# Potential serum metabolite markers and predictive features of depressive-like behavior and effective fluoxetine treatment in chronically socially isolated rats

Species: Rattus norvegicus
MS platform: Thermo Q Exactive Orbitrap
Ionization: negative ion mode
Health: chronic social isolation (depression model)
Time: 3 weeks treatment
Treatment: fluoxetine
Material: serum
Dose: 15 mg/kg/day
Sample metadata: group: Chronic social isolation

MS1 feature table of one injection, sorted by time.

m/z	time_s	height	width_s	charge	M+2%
131.0474	676	6.7e4	19	-	-
126.0208	676	6.3e4	13	-	-
232.9320	676	4.9e4	13	-	-
138.0208	676	3.8e4	69	-	-
142.0519	676	3.4e4	19	-	-
203.9372	676	2.8e4	16	-	-
129.0570	679	3.3e5	120	-	-
202.0129	679	3.2e5	10	-	-
195.0516	679	2.6e5	10	-	-
215.0333	679	1.9e5	10	-	-
293.1758	679	1.2e5	10	-	-
89.0474	679	8.5e4	108	-	-
73.0296	679	6.1e4	49	-	-
120.9023	679	4.4e4	16	-	-
159.0673	679	4.0e4	16	-	-
183.0054	679	2.8e4	26	-	-
190.0186	679	2.7e4	26	-	-
89.0167	679	2.5e4	23	-	-
114.9354	679	2.2e4	26	-	-
77.0157	679	1.6e4	26	-	-
112.0530	683	2.8e5	9	-	-
112.9783	686	1.7e5	36	-	-
593.9628	686	1.4e5	13	-	-
144.9245	686	1.3e5	55	-	-
115.9219	686	1.2e5	36	-	-
697.8868	689	5.4e5	26	-	-
589.3992	689	5.4e5	26	-	-
112.9810	689	4.7e5	29	-	-
799.8673	689	4.4e5	20	-	-
102.9579	689	4.4e5	36	-	-
292.9866	689	4.3e5	32	-	-
88.0988	689	3.7e5	26	-	-
112.9800	689	3.6e5	19	-	-
428.9613	689	3.3e5	29	-	-
127.0024	689	2.9e5	36	-	-
112.9548	689	2.8e5	32	-	-
262.9758	689	2.8e5	29	-	-
833.8620	689	2.5e5	23	-	-
632.9240	689	2.5e5	29	-	-
112.9733	689	2.1e5	19	-	-
100.9346	689	1.9e5	55	-	-
867.8563	689	1.9e5	16	-	-
112.9996	689	1.8e5	23	-	-
65.4341	689	1.8e5	10	-	-
112.9955	689	1.7e5	26	-	-
76.7667	689	1.7e5	16	-	-
69.2123	689	1.7e5	10	-	-
79.2387	689	1.6e5	29	-	-
84.3214	689	1.5e5	16	-	-
248.9779	689	1.4e5	26	-	-
96.2362	689	1.3e5	26	-	-
678.8986	689	1.2e5	13	-	-
104.9549	689	1.2e5	19	-	-
130.2307	689	1.1e5	26	-	-
834.3641	689	1.0e5	16	-	-
80.5427	689	8.9e4	26	-	-
510.8808	689	7.6e4	29	-	-
160.0229	689	5.6e4	23	-	-
663.8930	692	5.5e5	20	-	-
827.3562	692	5.1e5	20	2	-
861.3491	692	5.0e5	16	2	-
629.8996	692	4.0e5	20	-	-
224.9997	692	3.8e5	36	-	-
113.0189	692	3.0e5	36	-	-
384.9612	692	2.3e5	29	-	-
91.9742	692	2.3e5	16	-	-
894.8412	692	2.3e5	20	-	-
564.9366	692	2.0e5	29	-	-
800.3705	692	1.2e5	13	-	-
644.9054	692	1.1e5	29	-	-
555.4058	692	9.7e4	29	-	-
554.9041	695	4.0e5	29	-	-
316.9281	695	2.9e5	29	-	-
180.9655	695	2.2e5	26	-	-
766.3766	695	2.1e5	23	-	-
452.9558	695	2.1e5	26	-	-
180.9822	695	1.7e5	13	-	-
712.8934	695	1.7e5	29	-	-
595.9056	695	1.7e5	20	-	-
62.2412	695	1.5e5	26	-	-
780.8800	695	1.4e5	26	-	-
732.3829	695	1.3e5	23	-	-
68.9953	695	1.3e5	23	-	-
194.9891	695	1.3e5	23	-	-
113.2338	695	1.2e5	26	-	-
130.0885	695	1.2e5	62	-	-
209.0672	695	1.2e5	81	-	-
698.3884	695	1.2e5	26	-	-
316.9726	695	1.2e5	26	-	-
238.9319	695	1.1e5	32	-	-
248.9396	695	7.5e4	23	-	-
147.2276	695	7.3e4	26	-	-
814.8738	695	6.9e4	23	-	-
171.0284	695	6.1e4	42	-	-
317.0998	695	4.6e4	26	-	-
84.9912	699	3.5e5	36	-	-
806.8761	699	3.0e5	26	-	-
248.9499	699	2.6e5	20	-	-
112.9934	699	2.6e5	36	-	-
496.9488	699	2.4e5	33	-	-
113.0199	699	1.9e5	39	-	-
746.8863	699	1.2e5	23	-	-
610.9117	699	1.0e5	23	-	-
76.7671	699	9.9e4	20	-	-
535.9290	699	8.8e4	26	-	-
113.0061	699	8.0e4	29	-	-
727.8814	699	7.3e4	20	-	-
113.0111	699	5.1e4	29	-	-
67.9874	699	4.4e4	26	-	-
650.4125	702	4.4e5	10	-	-
360.9741	702	3.3e5	36	-	-
74.0248	702	2.2e5	16	-	-
786.8891	702	1.5e5	10	-	-
112.9709	702	8.5e4	29	-	-
195.0394	705	5.3e5	10	-	-
786.3882	705	4.7e5	13	-	-
127.0526	705	3.0e5	10	-	-
847.9027	705	3.0e5	10	-	-
112.9741	705	1.9e5	20	-	-
180.9673	705	1.2e5	20	-	-
700.9120	705	1.2e5	29	-	-
671.9051	705	7.5e4	29	-	-
89.0031	705	5.9e4	29	-	-
442.8935	708	9.0e4	33	-	-
113.0011	712	1.5e5	33	-	-
374.9065	712	1.0e5	29	-	-
394.8903	712	8.1e4	29	-	-
263.0382	712	3.4e4	76	-	-
125.0192	715	2.3e5	10	-	-
293.0490	715	1.2e5	16	-	-
261.0225	715	5.4e4	26	-	-
189.0889	718	5.0e5	13	-	-
145.0550	718	2.6e5	13	-	-
89.0223	718	2.4e5	29	-	-
325.0629	718	1.8e5	10	-	-
393.0502	718	1.2e5	13	-	-
138.0208	718	5.7e4	20	-	-
135.0312	722	5.4e5	13	-	-
230.0396	722	3.0e5	10	-	-
101.0730	722	2.4e5	13	-	-
325.1250	722	2.4e5	13	-	-
109.0420	722	2.4e5	13	-	-
86.0001	722	1.8e5	16	-	-
176.0573	722	8.1e4	23	-	-
303.0809	722	8.1e4	10	-	-
130.0521	722	6.9e4	109	-	-
86.0253	722	6.1e4	10	-	-
93.0093	722	4.8e4	39	-	-
98.0257	722	4.1e4	23	-	-
82.0302	722	3.9e4	13	-	-
110.0261	722	3.8e4	42	-	-
387.1145	725	1.3e5	16	-	-
216.0493	728	4.1e5	20	-	-
272.0862	728	2.5e5	16	-	-
66.0097	728	8.0e4	92	-	-
335.0084	728	6.0e4	10	-	-
89.0348	728	4.7e4	13	-	-
152.0608	728	1.8e4	20	-	-
178.0447	728	1.2e4	49	-	-
193.0359	731	5.2e5	20	1	-
240.0104	731	3.5e5	13	-	-
176.0306	731	2.0e5	10	-	-
267.0209	731	1.5e5	13	-	-
132.0445	731	1.2e5	10	-	-
77.0287	731	9.3e4	10	-	-
133.0517	731	8.9e4	13	-	-
104.0415	731	8.4e4	13	-	-
95.0259	731	6.9e4	10	-	-
216.0242	731	6.3e4	13	-	-
171.0784	731	5.5e4	10	-	-
201.0887	731	5.5e4	13	-	-
111.0214	731	5.1e4	13	-	-
353.0692	731	5.0e4	10	-	-
187.9973	731	3.9e4	16	-	-
138.0319	731	3.5e4	23	-	-
115.0240	731	3.3e4	16	-	-
280.1037	731	3.0e4	16	-	-
183.0055	731	2.2e4	218	-	-
284.0359	731	1.8e4	13	-	-
233.1549	731	1.7e4	63	-	-
215.0099	731	1.3e4	33	-	-
77.0153	731	1.3e4	20	-	-
209.0559	731	1.2e4	46	-	-
191.9950	731	1.1e4	26	-	-
140.0113	731	9.3e3	29	-	-
145.0993	735	4.8e5	10	-	-
148.0627	735	4.6e5	13	-	-
149.0465	735	3.3e5	23	-	-
284.0985	735	2.9e5	13	-	-
189.0136	735	2.6e5	13	-	-
104.0327	735	2.3e5	13	-	-
133.0155	735	2.2e5	13	-	-
106.0407	735	2.2e5	10	-	-
199.9700	735	1.7e5	13	-	-
147.0310	735	1.4e5	16	-	-
105.0335	735	1.2e5	13	-	-
171.0420	735	1.1e5	13	-	-
256.0915	735	9.7e4	13	-	-
161.9949	735	8.7e4	13	-	-
262.0540	735	5.7e4	13	-	-
